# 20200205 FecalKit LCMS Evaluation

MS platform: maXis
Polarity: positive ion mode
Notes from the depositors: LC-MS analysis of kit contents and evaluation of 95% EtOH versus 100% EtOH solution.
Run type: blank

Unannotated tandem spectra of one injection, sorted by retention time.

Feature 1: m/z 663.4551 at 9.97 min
VERY STRONG (70-100%): m/z 663.4466
STRONG (30-70%): m/z 495.2685 383.1324 607.3893 551.3248
MEDIUM (10-30%): m/z 607.4289 661.3055 660.3470 328.0655 215.0095 218.9131 661.4714 609.3865 439.1962 327.0614 495.1953 251.0278 440.0083 393.1900 125.0022 179.0490 661.3959 209.0598 440.2215 121.0729 450.8761
WEAK (0-10%): m/z 299.9731 377.1272

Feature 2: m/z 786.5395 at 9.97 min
VERY STRONG (70-100%): m/z 124.0611
STRONG (30-70%): m/z 122.0717
MEDIUM (10-30%): m/z 663.4521 269.1288 664.4514 134.9794
WEAK (0-10%): m/z 327.0676 607.3878 441.1894 495.2650 747.5926 205.0378 213.0027 138.0042 443.2017 231.0732 303.0619 784.0585 307.1350 329.1567 179.0856 353.0635 653.2445 275.8666 264.9733 281.9986 297.8830 398.9735

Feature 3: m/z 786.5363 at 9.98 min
VERY STRONG (70-100%): m/z 124.0614
STRONG (30-70%): m/z 122.0726
MEDIUM (10-30%): m/z 663.4470 664.4604 495.2710 439.1998 123.0732
WEAK (0-10%): m/z 383.1331 125.0638 404.9788 572.9603 496.2708 622.9297 607.3910 552.3283 652.5693 510.3011 667.6758 377.1661 367.1571 260.8976 256.0747 359.1453 503.4007 551.3137 212.0791 512.6785 551.3459

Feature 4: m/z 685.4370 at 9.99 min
VERY STRONG (70-100%): m/z 685.4376
WEAK (0-10%): m/z 685.3392

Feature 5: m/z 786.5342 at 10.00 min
VERY STRONG (70-100%): m/z 124.0610 122.0706
STRONG (30-70%): m/z 664.4589
MEDIUM (10-30%): m/z 663.4504 551.3258 495.2611 607.4005 608.3897 439.1972 125.0678 383.1280 181.0683
WEAK (0-10%): m/z 781.2977 783.4147 233.0239 666.4623 440.1988 265.0855 339.1390 665.4731 127.0645 270.9638 441.2883 488.8821 747.0118 680.9834 331.2209 575.2584

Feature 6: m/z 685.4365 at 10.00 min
VERY STRONG (70-100%): m/z 685.4373

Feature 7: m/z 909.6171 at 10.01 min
VERY STRONG (70-100%): m/z 247.1519 124.0621
MEDIUM (10-30%): m/z 248.1517 685.4305
WEAK (0-10%): m/z 245.0844 250.1616 686.4297 205.0404 125.0653 243.9285 523.2173 246.0970 361.0518 228.9023 249.0970 216.9070 518.3096 867.3283 907.3113 320.9624

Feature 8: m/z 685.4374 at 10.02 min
VERY STRONG (70-100%): m/z 685.4369

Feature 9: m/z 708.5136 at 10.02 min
VERY STRONG (70-100%): m/z 708.5109 664.4637
STRONG (30-70%): m/z 551.3278 495.2617 663.4521 439.1994 496.2660 608.3940
MEDIUM (10-30%): m/z 327.0848 427.2209 440.1983 123.0944 383.1309 706.5031 100.0547 581.1486 223.0783 211.0774 209.0947 123.0136 416.0406 607.3954 705.4971 245.1071 269.1714 311.1114 419.0651 448.8430

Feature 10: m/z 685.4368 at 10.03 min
VERY STRONG (70-100%): m/z 685.4369

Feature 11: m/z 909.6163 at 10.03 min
VERY STRONG (70-100%): m/z 247.1527
STRONG (30-70%): m/z 124.0619
MEDIUM (10-30%): m/z 248.1523 685.4405
WEAK (0-10%): m/z 686.4291 125.0633 253.1285 906.5515 247.0777 249.0986 216.9174 907.7726 195.0807 266.1329 189.0955 315.1767 342.0196 419.1251 206.9106 233.1311 906.9800

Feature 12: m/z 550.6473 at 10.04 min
VERY STRONG (70-100%): m/z 298.3351
STRONG (30-70%): m/z 216.9059
MEDIUM (10-30%): m/z 299.3358 481.2551 548.2795 296.3163 378.9536 493.2513 524.3254 253.0858 123.0165 142.0700 547.3675 383.1959 548.2008 446.0590 205.0697 549.1392 287.1064 321.2005 413.2715 207.0347 243.9356 245.0229 508.3039 153.0307 247.0795 383.1596

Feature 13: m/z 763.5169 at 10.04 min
VERY STRONG (70-100%): m/z 101.0441
MEDIUM (10-30%): m/z 158.9442 441.2015 761.5135
WEAK (0-10%): m/z 163.0558 321.1262 415.0778 216.0143 102.0542 125.0002 516.0791 133.9678 358.9507 720.9252 198.0617 763.5256 205.0599 466.0874 283.1028 369.1826 130.9424 166.0366 589.5316 123.0168 415.1976 217.0255 239.0737 267.1046

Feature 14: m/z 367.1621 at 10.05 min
VERY STRONG (70-100%): m/z 367.1656
STRONG (30-70%): m/z 365.1843
MEDIUM (10-30%): m/z 183.0455 365.1535 235.1123 237.0969 249.0954 307.1765 365.2525 177.0654 307.1428
WEAK (0-10%): m/z 179.0835 300.9921 293.1250 82.9153 115.0484 223.0558 124.9974 239.1056 279.0829 305.1270 160.9960 231.0817 135.0517 301.0388 163.0206 351.0681 197.0558

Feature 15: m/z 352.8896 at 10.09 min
VERY STRONG (70-100%): m/z 351.1681
STRONG (30-70%): m/z 123.0167 158.9416 216.9044
MEDIUM (10-30%): m/z 90.9472 223.0757 181.0656 295.1030 351.2403 165.0718 283.1026 350.1780 189.1120 233.0992 249.0968 146.9784 197.9589 279.1823 163.0444 226.9341 263.1102 270.0441 351.1069 124.9981 199.0751 291.1055 295.1386 309.0512

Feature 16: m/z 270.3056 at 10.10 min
VERY STRONG (70-100%): m/z 270.3037
WEAK (0-10%): m/z 197.0610 123.0167 132.9678 90.9470 186.2029 254.1272 128.0865 231.1036 255.2405 148.0655 251.1872 97.0334 133.9573 214.0069 254.2286 137.0715 268.2552 134.9775 181.0569 230.1336 195.0826 268.7271

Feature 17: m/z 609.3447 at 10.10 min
VERY STRONG (70-100%): m/z 609.3406
MEDIUM (10-30%): m/z 607.2930 309.1553 177.0676 311.1324
WEAK (0-10%): m/z 158.9446 606.6887 255.0982 265.1573 323.1400 226.9343 284.9878 607.3455 607.3770 107.9424 183.0453 381.1542 606.3623 339.1166 187.0129 235.1154 606.4418 132.9411 210.0714 253.0979 172.9624 224.0791 247.0792

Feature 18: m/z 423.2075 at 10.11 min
VERY STRONG (70-100%): m/z 421.2157 181.0670
STRONG (30-70%): m/z 307.1393 123.0176 226.9335 216.9069 90.9457 219.1129 255.1082 218.9015 80.9173 319.1711 277.1299 354.9619 197.0579
MEDIUM (10-30%): m/z 121.0782 178.0751 250.1729 335.1750 251.1095 339.1321 137.0345 361.1945 193.0678 189.0166 158.9414 79.9835 98.0052

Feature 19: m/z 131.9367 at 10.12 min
VERY STRONG (70-100%): m/z 121.9404
STRONG (30-70%): m/z 131.9375
WEAK (0-10%): m/z 97.9717 90.9040 103.9283

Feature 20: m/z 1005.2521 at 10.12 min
VERY STRONG (70-100%): m/z 1003.2438 1005.2474
MEDIUM (10-30%): m/z 432.0968 281.0383 283.0327 357.0535 447.1201 275.0828 1002.2993 449.1317 591.8439 920.8411 710.9136 269.1249 837.4435 905.6605 416.1013 471.2192 301.0507 197.0525 384.9752 605.8909 204.9746 616.2891 181.0689 451.2623 184.9607 280.2130

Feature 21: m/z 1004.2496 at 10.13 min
VERY STRONG (70-100%): m/z 1004.2557
MEDIUM (10-30%): m/z 345.1360 356.0557 589.0344 316.9730 431.0879
WEAK (0-10%): m/z 1001.6356 1002.2643 560.5719 372.0923 216.9072 411.1981 132.9598 235.0781 300.9882 339.0378 607.2877 622.4366 471.3355 653.8960 702.4186 1000.7350 1001.5728 217.0319 266.0503 565.2041 676.8734 722.8848

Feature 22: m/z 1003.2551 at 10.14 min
VERY STRONG (70-100%): m/z 1003.2538
MEDIUM (10-30%): m/z 282.0410 430.0832 355.0567 372.1009 371.0938 445.1189 184.8671 373.0961 190.9831 505.1049 999.3062 429.0827 1001.6509 341.0048 504.1065 672.9438 138.0400 337.0042 344.0162 360.8166 415.1978
WEAK (0-10%): m/z 343.1553 370.9577 1001.2955 325.1636 308.8345 365.0092

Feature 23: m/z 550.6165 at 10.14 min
VERY STRONG (70-100%): m/z 298.3340
MEDIUM (10-30%): m/z 90.9468 218.9026 279.1120 299.3412 547.3464 283.1018 181.0610 193.0652 184.9596 255.1051 507.0727 326.1550
WEAK (0-10%): m/z 306.8862 353.1696 309.1633 378.1418 228.9725 296.3223 313.1564 505.2483 80.9180 226.9414 291.1132 489.3220 491.2824 344.2163 365.1101

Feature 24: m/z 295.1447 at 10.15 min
VERY STRONG (70-100%): m/z 158.9412 237.0958 90.9482
STRONG (30-70%): m/z 123.0182 235.1169 293.1624 226.9365
MEDIUM (10-30%): m/z 238.0963 179.0874 163.0507 111.0879 195.9529 113.0366 293.1399 179.0462 221.1054 259.1158 275.2129 82.9142 110.9789 177.0668 261.0916 277.0921 200.9819 248.1535 265.0880 254.1253 124.0620

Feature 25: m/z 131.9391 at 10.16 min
VERY STRONG (70-100%): m/z 121.9405
STRONG (30-70%): m/z 131.9388
WEAK (0-10%): m/z 103.9291 86.0676

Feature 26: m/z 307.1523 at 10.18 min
VERY STRONG (70-100%): m/z 80.9172 305.1402
STRONG (30-70%): m/z 305.1999 173.0010 138.8844
MEDIUM (10-30%): m/z 164.9962 250.9440 305.0841 144.0793 163.0516 181.0708 193.0252 137.0403 290.1938 179.0912 90.9484 266.9701 217.0257 113.1030 249.0309 211.0172 247.1542 191.0108 207.0793 269.0614 239.0246 263.1564 179.0459

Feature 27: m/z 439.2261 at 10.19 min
VERY STRONG (70-100%): m/z 437.2193
STRONG (30-70%): m/z 123.0169 237.0974 216.9061
MEDIUM (10-30%): m/z 124.9932 191.0114 291.1438 437.1643 323.1365 437.1243 82.9138 436.9684 295.1448 156.9689 183.0513 371.1497 437.2911 121.0746 251.0793 233.9925 339.1300 251.1168 268.9852 83.0278 135.0945 137.0329 163.0909 169.0278

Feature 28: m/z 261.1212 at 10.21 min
VERY STRONG (70-100%): m/z 261.1182
MEDIUM (10-30%): m/z 90.9470
WEAK (0-10%): m/z 222.0616 187.0112 215.9999 259.1181 170.9837 124.0179 206.0942 205.1040 245.0550 80.9156

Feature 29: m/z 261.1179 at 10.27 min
VERY STRONG (70-100%): m/z 261.1193
WEAK (0-10%): m/z 126.0071 151.0813 245.1707 259.2668 90.9475 179.0869 136.0494 191.0145 259.0996

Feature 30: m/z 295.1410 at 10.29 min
VERY STRONG (70-100%): m/z 295.1424
STRONG (30-70%): m/z 90.9480
MEDIUM (10-30%): m/z 158.9422 226.9372 177.0679 123.0155 293.1576
WEAK (0-10%): m/z 195.0798 80.9173 237.0962 235.1124 91.0227 166.0779 221.1008 234.0957 293.1286 223.0745 111.0502 111.0917 107.9391 151.0547 222.1003 168.9680 237.1324 227.9379 228.9907 191.0856 209.0556
